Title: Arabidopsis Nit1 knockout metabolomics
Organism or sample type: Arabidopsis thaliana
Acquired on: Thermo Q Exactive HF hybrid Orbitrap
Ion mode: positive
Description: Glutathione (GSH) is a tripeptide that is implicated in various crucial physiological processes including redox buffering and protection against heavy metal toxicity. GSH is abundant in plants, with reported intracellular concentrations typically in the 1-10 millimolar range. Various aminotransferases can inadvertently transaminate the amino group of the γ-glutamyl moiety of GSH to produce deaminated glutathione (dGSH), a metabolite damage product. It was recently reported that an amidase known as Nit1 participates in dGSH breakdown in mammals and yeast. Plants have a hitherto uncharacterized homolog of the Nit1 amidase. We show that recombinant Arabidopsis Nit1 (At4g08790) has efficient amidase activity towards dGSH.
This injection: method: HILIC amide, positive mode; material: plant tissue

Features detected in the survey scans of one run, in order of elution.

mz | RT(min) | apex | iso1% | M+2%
374.1299 | 9.78 | 3.0e6 | 13 | 3
502.1168 | 9.78 | 2.9e6 | 18 | 8
304.1508 | 9.78 | 1.9e6 | - | -
261.1562 | 9.78 | 8.5e5 | - | -
110.0032 | 9.81 | 6.2e5 | - | -
83.0375 | 9.82 | 3.6e6 | - | -
231.2183 | 9.82 | 2.3e6 | 14 | -
129.1387 | 9.82 | 1.9e6 | - | -
382.9287 | 9.82 | 1.1e6 | - | -
377.5343 | 9.82 | 7.5e5 | - | -
112.1121 | 9.82 | 7.4e5 | - | -
425.9530 | 9.82 | 5.1e6 | - | -
424.9565 | 9.82 | 5.0e6 | - | -
338.9709 | 9.82 | 3.7e6 | - | -
171.0436 | 9.82 | 3.2e6 | - | -
379.9976 | 9.82 | 2.9e6 | - | -
380.9936 | 9.82 | 2.8e6 | - | -
327.9855 | 9.82 | 2.0e6 | - | -
269.0110 | 9.82 | 2.0e6 | - | -
310.9758 | 9.82 | 1.9e6 | - | -
244.9983 | 9.82 | 1.5e6 | - | -
411.9248 | 9.82 | 1.0e6 | - | -
582.8950 | 9.82 | 9.9e5 | - | -
498.9075 | 9.82 | 9.3e5 | 53 | -
110.0138 | 9.82 | 9.1e5 | - | -
584.8934 | 9.82 | 9.0e5 | - | -
470.9127 | 9.82 | 8.6e5 | 47 | -
537.9357 | 9.82 | 8.6e5 | - | -
66.2525 | 9.82 | 8.4e5 | - | -
329.9826 | 9.82 | 7.7e5 | - | -
128.0249 | 9.82 | 6.8e5 | - | -
241.0158 | 9.82 | 6.7e5 | - | -
612.8883 | 9.82 | 6.5e5 | - | -
147.0307 | 9.82 | 5.8e5 | - | -
517.9189 | 9.82 | 5.4e5 | - | -
91.5425 | 9.83 | 4.8e6 | - | -
83.5360 | 9.83 | 4.3e6 | - | -
268.9482 | 9.83 | 2.2e6 | - | -
403.0493 | 9.83 | 1.6e6 | - | -
412.9212 | 9.83 | 1.1e6 | - | -
427.9502 | 9.83 | 1.1e6 | - | -
71.0292 | 9.83 | 1.1e6 | - | -
468.9144 | 9.83 | 1.0e6 | - | -
62.0240 | 9.83 | 9.3e5 | - | -
92.5412 | 9.83 | 9.1e5 | - | -
202.9709 | 9.83 | 8.9e5 | - | -
334.9621 | 9.83 | 8.5e5 | - | -
316.9512 | 9.83 | 8.4e5 | - | -
333.9655 | 9.83 | 8.1e5 | - | -
328.9864 | 9.83 | 7.7e5 | - | -
183.9638 | 9.83 | 7.2e5 | - | -
168.5652 | 9.83 | 6.6e5 | - | -
304.9696 | 9.83 | 6.4e5 | - | -
66.2536 | 9.83 | 5.4e5 | - | -
94.5455 | 9.84 | 3.5e6 | - | -
335.0741 | 9.84 | 3.4e6 | - | -
73.5318 | 9.84 | 2.7e6 | - | -
94.5470 | 9.84 | 1.7e6 | - | -
125.0381 | 9.84 | 1.5e6 | - | -
141.0510 | 9.84 | 1.5e6 | - | -
103.0505 | 9.84 | 1.4e6 | - | -
401.9405 | 9.84 | 1.3e6 | - | -
324.2132 | 9.84 | 1.1e6 | - | -
471.0241 | 9.84 | 8.1e5 | - | -
111.0059 | 9.84 | 5.8e5 | - | -
82.0139 | 9.84 | 3.6e6 | - | -
218.9839 | 9.84 | 2.7e6 | - | -
154.0362 | 9.84 | 2.1e6 | - | -
410.9237 | 9.84 | 2.0e6 | - | -
332.9644 | 9.84 | 1.8e6 | - | -
296.9432 | 9.84 | 1.5e6 | - | -
287.9596 | 9.84 | 1.3e6 | - | -
496.9092 | 9.84 | 1.0e6 | - | -
270.9456 | 9.84 | 9.8e5 | 17 | -
269.9491 | 9.84 | 8.8e5 | - | -
132.0143 | 9.84 | 7.8e5 | - | -
452.9514 | 9.84 | 6.0e5 | - | -
526.9027 | 9.84 | 5.7e5 | - | -
356.9816 | 9.85 | 5.1e6 | - | -
357.9776 | 9.85 | 4.7e6 | 39 | 14
309.9749 | 9.85 | 4.6e6 | - | -
146.0300 | 9.85 | 4.0e6 | - | -
339.9669 | 9.85 | 3.7e6 | 28 | 13
268.0148 | 9.85 | 3.6e6 | 14 | -
83.0377 | 9.85 | 2.9e6 | - | -
286.9589 | 9.85 | 2.9e6 | - | -
400.9395 | 9.85 | 2.7e6 | - | -
182.9627 | 9.85 | 2.6e6 | - | -
314.9538 | 9.85 | 2.2e6 | - | -
426.9540 | 9.85 | 2.0e6 | - | -
311.9719 | 9.85 | 1.9e6 | 30 | 20
151.0282 | 9.85 | 1.9e6 | - | -
100.0245 | 9.85 | 1.5e6 | - | -
402.9368 | 9.85 | 1.4e6 | - | -
152.0327 | 9.85 | 1.4e6 | - | -
288.9560 | 9.85 | 1.3e6 | 28 | -
151.0261 | 9.85 | 1.1e6 | - | -
451.9503 | 9.85 | 1.0e6 | - | -
514.9199 | 9.85 | 9.6e5 | - | -
315.9547 | 9.85 | 9.2e5 | - | -
381.9951 | 9.85 | 9.1e5 | - | -
516.9179 | 9.85 | 8.4e5 | - | -
453.9485 | 9.85 | 7.9e5 | - | -
497.9104 | 9.85 | 7.9e5 | - | -
226.9881 | 9.85 | 7.6e5 | - | -
403.9380 | 9.85 | 7.5e5 | - | -
538.9367 | 9.85 | 7.4e5 | - | -
383.9297 | 9.85 | 7.1e5 | - | -
151.0469 | 9.85 | 6.6e5 | - | -
469.9152 | 9.85 | 6.6e5 | - | -
515.9207 | 9.85 | 6.5e5 | - | -
384.9262 | 9.85 | 6.4e5 | - | -
610.8897 | 9.85 | 6.4e5 | - | -
180.0731 | 9.85 | 6.0e5 | - | -
585.8939 | 9.85 | 6.0e5 | - | -
524.9039 | 9.85 | 5.9e5 | - | -
413.9228 | 9.85 | 5.8e5 | - | -
152.0389 | 9.86 | 4.9e6 | - | -
95.0440 | 9.86 | 3.8e6 | - | -
170.0463 | 9.86 | 2.6e6 | 12 | 4
155.0302 | 9.86 | 2.4e6 | - | -
583.8952 | 9.86 | 9.2e5 | - | -
539.9343 | 9.86 | 8.4e5 | 57 | 24
184.9605 | 9.86 | 8.1e5 | - | -
84.0115 | 9.86 | 8.1e5 | - | -
428.9344 | 9.86 | 7.0e5 | - | -
341.1021 | 9.86 | 6.8e5 | - | -
297.9446 | 9.86 | 6.7e5 | - | -
148.0275 | 9.86 | 5.8e5 | - | -
151.0678 | 9.86 | 5.5e5 | - | -
200.9733 | 9.87 | 2.9e6 | - | -
68.9824 | 9.87 | 1.9e6 | - | -
86.9928 | 9.87 | 1.6e6 | 12 | -
323.0915 | 9.87 | 1.2e6 | 35 | -
219.9847 | 9.87 | 6.2e5 | - | -
220.9815 | 9.87 | 6.2e5 | - | -
298.9410 | 9.87 | 5.6e5 | - | -
129.0227 | 9.87 | 3.0e6 | - | -
151.0410 | 9.87 | 1.7e6 | - | -
245.9951 | 9.87 | 8.4e5 | - | -
83.0147 | 9.87 | 5.9e5 | - | -
88.0758 | 9.88 | 4.5e6 | - | -
201.9742 | 9.88 | 7.4e5 | - | -
68.9824 | 9.89 | 1.9e6 | - | -
151.0298 | 9.90 | 1.9e6 | - | -
202.1917 | 9.91 | 1.2e6 | - | -
151.0240 | 9.91 | 5.5e5 | - | -
168.0257 | 9.92 | 8.7e5 | - | -
83.0389 | 9.93 | 8.3e5 | - | -
102.1279 | 9.93 | 7.8e5 | - | -
88.0759 | 9.94 | 4.6e6 | - | -
160.1811 | 9.94 | 2.4e6 | - | -
111.0121 | 9.95 | 2.7e6 | - | -
214.1011 | 9.96 | 7.8e5 | - | -
88.0759 | 9.96 | 4.3e6 | - | -
203.2234 | 9.96 | 2.5e6 | - | -
79.0213 | 9.96 | 5.5e5 | - | -
130.1421 | 9.97 | 4.3e6 | - | -
84.0809 | 9.97 | 3.4e6 | 3 | -
75.0918 | 9.97 | 1.0e6 | - | -
214.1403 | 9.98 | 3.7e6 | 13 | 16
145.6806 | 9.98 | 1.2e6 | - | -
146.6524 | 9.98 | 1.2e6 | - | -
153.0396 | 9.98 | 1.1e6 | - | -
328.1209 | 9.98 | 8.3e5 | - | -
144.0460 | 9.98 | 7.7e5 | - | -
148.3317 | 9.98 | 7.4e5 | - | -
77.0390 | 9.98 | 7.2e5 | - | -
101.0793 | 9.99 | 6.2e5 | - | -
216.0952 | 9.99 | 5.5e5 | - | -
214.1012 | 10.00 | 7.0e5 | - | -
326.1201 | 10.00 | 8.3e5 | - | -
148.0591 | 10.03 | 6.4e5 | - | -
118.0864 | 10.06 | 3.1e6 | - | -
118.0653 | 10.06 | 1.8e6 | - | -
84.0446 | 10.06 | 1.2e6 | - | -
74.0966 | 10.07 | 3.1e6 | - | -
61.0400 | 10.07 | 9.4e5 | - | -
259.1479 | 10.08 | 5.4e5 | - | -
77.0390 | 10.11 | 6.5e5 | - | -
239.9669 | 10.14 | 2.0e6 | 12 | 18
257.9775 | 10.14 | 1.4e6 | - | -
280.9936 | 10.14 | 1.2e6 | - | -
230.1178 | 10.14 | 7.6e5 | - | -
326.0571 | 10.14 | 7.2e5 | - | -
216.9509 | 10.14 | 6.7e5 | - | -
369.9250 | 10.14 | 6.3e5 | - | -
75.0918 | 10.14 | 6.1e5 | - | -
307.0837 | 10.14 | 5.6e5 | - | -
84.0809 | 10.15 | 1.7e6 | - | -
102.5357 | 10.15 | 8.5e5 | - | -
148.3478 | 10.15 | 6.5e5 | - | -
140.9179 | 10.15 | 1.1e6 | - | -
430.3680 | 10.15 | 1.0e6 | - | -
168.0103 | 10.15 | 9.9e5 | - | -
343.2569 | 10.15 | 6.3e5 | - | -
439.8755 | 10.15 | 5.7e5 | - | -
133.9761 | 10.15 | 5.7e5 | - | -
88.9527 | 10.16 | 4.2e6 | - | -
218.9108 | 10.16 | 3.3e6 | - | -
